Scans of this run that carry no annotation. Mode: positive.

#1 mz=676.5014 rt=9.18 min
- (101.0996 | 21)
- (115.0109 | 15)
- (115.0753 | 17)
- (115.1116 | 34)
- (116.1129 | 18)
- (117.0920 | 100)
- (159.1356 | 19)
- (173.1540 | 80)
- (175.1325 | 29)
- (176.1296 | 19)
- (191.1685 | 16)
- (203.0053 | 14)
- (231.1944 | 16)
- (233.1762 | 42)
- (281.2466 | 15)
- (291.2038 | 18)
- (292.2242 | 14)
- (349.2570 | 14)
- (365.1380 | 14)
- (658.6582 | 20)
- (673.7715 | 24)
- (674.4540 | 14)

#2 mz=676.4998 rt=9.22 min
- (101.0936 | 18)
- (108.9655 | 16)
- (115.0751 | 21)
- (115.1109 | 60)
- (117.0909 | 94)
- (118.0985 | 17)
- (173.1151 | 20)
- (173.1529 | 100)
- (174.1582 | 19)
- (175.1330 | 54)
- (185.1385 | 14)
- (231.1589 | 14)
- (231.1873 | 46)
- (233.1756 | 70)
- (234.1784 | 19)
- (243.1741 | 14)
- (281.2475 | 19)
- (291.2232 | 46)
- (295.2668 | 14)
- (297.2802 | 18)
- (298.2702 | 14)
- (330.7427 | 14)

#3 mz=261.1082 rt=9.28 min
- (123.0517 | 31)
- (183.1395 | 21)
- (189.0879 | 17)
- (261.1118 | 100)

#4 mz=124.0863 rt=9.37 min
- (107.0528 | 12)
- (124.0865 | 100)

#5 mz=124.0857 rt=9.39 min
- (88.1750 | 3)
- (124.0864 | 100)

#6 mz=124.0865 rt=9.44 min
- (123.0941 | 9)
- (123.9686 | 12)
- (124.0868 | 100)

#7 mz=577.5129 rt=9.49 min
- (87.0473 | 12)
- (124.0493 | 9)
- (173.1192 | 13)
- (173.1480 | 12)
- (174.1610 | 8)
- (261.1232 | 10)
- (265.1386 | 11)
- (267.1496 | 10)
- (277.2127 | 10)
- (283.2646 | 9)
- (284.2530 | 12)
- (296.2891 | 8)
- (307.2462 | 7)
- (337.1034 | 6)
- (338.1096 | 6)
- (387.2444 | 11)
- (520.6963 | 13)
- (561.5812 | 8)
- (563.5367 | 11)
- (568.3596 | 5)
- (575.4318 | 9)
- (577.5157 | 100)

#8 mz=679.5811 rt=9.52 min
- (81.0364 | 11)
- (111.1275 | 10)
- (115.1114 | 10)
- (116.8357 | 8)
- (133.0824 | 9)
- (233.1886 | 9)
- (248.2338 | 7)
- (270.2606 | 9)
- (283.2600 | 9)
- (298.2854 | 9)
- (337.0996 | 13)
- (341.1337 | 10)
- (365.1249 | 9)
- (396.4292 | 9)
- (445.7621 | 10)
- (451.2914 | 8)
- (461.0656 | 8)
- (595.5006 | 8)
- (676.6498 | 14)
- (677.5198 | 10)
- (678.0042 | 11)
- (679.5845 | 100)

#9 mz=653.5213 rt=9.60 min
- (81.0328 | 21)
- (115.1130 | 64)
- (116.1165 | 22)
- (173.1500 | 100)
- (174.1582 | 42)
- (197.1184 | 30)
- (233.1798 | 26)
- (243.1798 | 23)
- (250.2143 | 21)
- (269.2499 | 42)
- (270.2519 | 28)
- (289.2336 | 36)
- (302.7109 | 21)
- (307.2485 | 20)
- (307.7383 | 26)
- (430.2853 | 21)
- (461.3775 | 23)
- (485.3535 | 33)
- (487.3210 | 44)
- (545.3613 | 23)
- (548.3558 | 21)
- (560.3403 | 22)

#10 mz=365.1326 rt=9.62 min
- (183.0979 | 9)
- (237.1095 | 15)
- (243.1021 | 13)
- (251.1286 | 21)
- (253.1409 | 14)
- (262.2021 | 15)
- (265.1416 | 19)
- (347.3148 | 18)
- (363.2027 | 18)
- (365.1359 | 100)

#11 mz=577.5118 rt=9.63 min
- (117.0811 | 14)
- (211.1320 | 11)
- (233.0820 | 11)
- (249.1443 | 6)
- (250.2111 | 13)
- (269.1386 | 12)
- (297.2773 | 27)
- (309.2809 | 9)
- (324.3195 | 11)
- (345.0360 | 22)
- (366.1538 | 8)
- (369.2738 | 9)
- (439.8864 | 10)
- (448.3176 | 11)
- (465.3341 | 8)
- (528.2941 | 9)
- (561.6043 | 10)
- (572.2589 | 6)
- (575.4240 | 20)
- (575.5029 | 8)
- (577.5126 | 100)

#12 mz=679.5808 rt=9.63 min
- (115.1135 | 12)
- (117.0909 | 12)
- (173.1530 | 15)
- (179.1767 | 9)
- (237.1494 | 12)
- (284.8138 | 10)
- (297.1684 | 12)
- (312.2966 | 10)
- (313.2934 | 13)
- (314.2953 | 10)
- (331.1731 | 9)
- (366.1195 | 11)
- (407.2954 | 11)
- (413.2411 | 11)
- (631.3845 | 11)
- (647.4838 | 12)
- (663.4625 | 11)
- (664.6530 | 10)
- (667.9841 | 15)
- (677.3521 | 10)
- (677.9898 | 27)
- (679.5836 | 100)

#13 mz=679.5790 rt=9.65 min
- (83.0820 | 8)
- (211.0944 | 11)
- (249.1978 | 6)
- (252.2723 | 8)
- (283.1458 | 6)
- (289.2402 | 8)
- (296.1873 | 6)
- (299.2662 | 8)
- (335.1752 | 6)
- (365.1258 | 6)
- (439.1978 | 8)
- (514.9269 | 7)
- (533.3411 | 6)
- (539.3506 | 7)
- (559.9065 | 6)
- (588.1506 | 8)
- (607.3776 | 8)
- (627.3676 | 6)
- (631.4095 | 6)
- (677.4017 | 7)
- (677.4881 | 7)
- (679.5832 | 100)

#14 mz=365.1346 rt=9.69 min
- (143.0013 | 13)
- (177.0027 | 14)
- (206.8939 | 10)
- (243.0648 | 8)
- (306.2169 | 7)
- (307.0782 | 8)
- (335.1496 | 10)
- (339.1682 | 10)
- (346.9918 | 11)
- (365.1358 | 100)

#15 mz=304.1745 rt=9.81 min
- (113.0594 | 100)
- (114.0620 | 24)
- (116.0575 | 9)
- (134.9680 | 8)
- (210.8945 | 13)
- (261.8891 | 7)
- (279.8943 | 7)
- (287.1472 | 9)

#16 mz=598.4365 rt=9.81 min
- (99.0409 | 42)
- (115.1124 | 44)
- (117.0918 | 48)
- (173.1559 | 45)
- (233.1730 | 45)
- (242.1526 | 42)
- (249.2101 | 52)
- (261.1323 | 52)
- (283.1522 | 39)
- (283.2594 | 47)
- (307.2420 | 50)
- (309.2420 | 42)
- (309.2846 | 47)
- (332.2172 | 42)
- (371.3197 | 42)
- (372.3130 | 41)
- (389.2723 | 42)
- (551.3858 | 39)
- (559.3829 | 47)
- (588.4592 | 39)
- (595.4508 | 48)
- (598.4402 | 100)

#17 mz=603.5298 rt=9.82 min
- (81.0327 | 35)
- (116.1133 | 35)
- (172.9826 | 15)
- (173.1476 | 35)
- (215.8367 | 19)
- (267.1816 | 26)
- (323.3192 | 22)
- (353.1694 | 28)
- (399.0338 | 21)
- (445.3156 | 26)
- (496.4408 | 17)
- (525.6968 | 7)
- (557.3924 | 25)
- (583.4409 | 9)
- (584.6200 | 25)
- (585.7858 | 19)
- (599.3692 | 19)
- (601.5261 | 18)
- (603.5285 | 100)

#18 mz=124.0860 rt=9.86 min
- (124.0402 | 13)
- (124.0860 | 100)
- (124.3020 | 3)

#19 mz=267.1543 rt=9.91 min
- (80.9502 | 22)
- (221.1765 | 18)
- (249.1407 | 22)
- (267.1536 | 100)

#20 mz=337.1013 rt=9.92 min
- (101.0626 | 12)
- (223.1296 | 7)
- (267.1456 | 9)
- (279.1250 | 3)
- (291.1595 | 9)
- (335.1636 | 5)
- (335.2217 | 9)
- (337.1017 | 100)

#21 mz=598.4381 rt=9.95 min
- (158.9583 | 25)
- (173.1554 | 21)
- (212.1370 | 29)
- (213.1214 | 21)
- (218.8253 | 19)
- (226.9526 | 38)
- (268.9618 | 19)
- (323.2798 | 17)
- (323.3084 | 30)
- (327.2052 | 25)
- (329.2329 | 26)
- (362.9327 | 24)
- (364.9361 | 19)
- (372.2258 | 29)
- (430.9090 | 28)
- (457.3134 | 23)
- (457.8246 | 23)
- (488.8248 | 22)
- (501.3335 | 19)
- (551.3669 | 28)
- (596.4570 | 24)
- (598.4385 | 100)

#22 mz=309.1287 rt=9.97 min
- (90.9774 | 10)
- (158.0922 | 12)
- (196.8471 | 12)
- (200.8601 | 12)
- (210.8831 | 11)
- (219.8667 | 12)
- (228.8568 | 15)
- (236.8764 | 12)
- (237.8766 | 10)
- (244.8688 | 16)
- (244.8937 | 10)
- (250.8918 | 10)
- (258.8665 | 15)
- (261.8763 | 10)
- (262.8925 | 18)
- (266.8596 | 12)
- (280.8949 | 12)
- (285.8790 | 9)
- (288.0762 | 11)
- (307.1619 | 10)
- (307.2317 | 11)
- (309.1282 | 100)

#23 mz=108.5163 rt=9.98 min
- (98.0130 | 76)
- (98.9602 | 100)
- (100.9566 | 57)
- (101.0107 | 97)

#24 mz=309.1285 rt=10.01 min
- (173.0092 | 9)
- (176.9024 | 7)
- (178.8892 | 7)
- (183.8777 | 10)
- (212.9185 | 12)
- (222.8597 | 8)
- (247.1213 | 9)
- (250.8954 | 10)
- (258.8673 | 8)
- (266.9126 | 7)
- (269.2990 | 9)
- (284.0584 | 6)
- (285.8805 | 8)
- (286.9084 | 6)
- (287.2964 | 7)
- (287.8875 | 8)
- (299.8664 | 6)
- (307.1472 | 8)
- (307.2218 | 7)
- (309.1322 | 100)

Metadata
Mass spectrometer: maXis
Run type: blank
Method: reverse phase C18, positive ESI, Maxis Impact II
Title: Lululemon clothes study
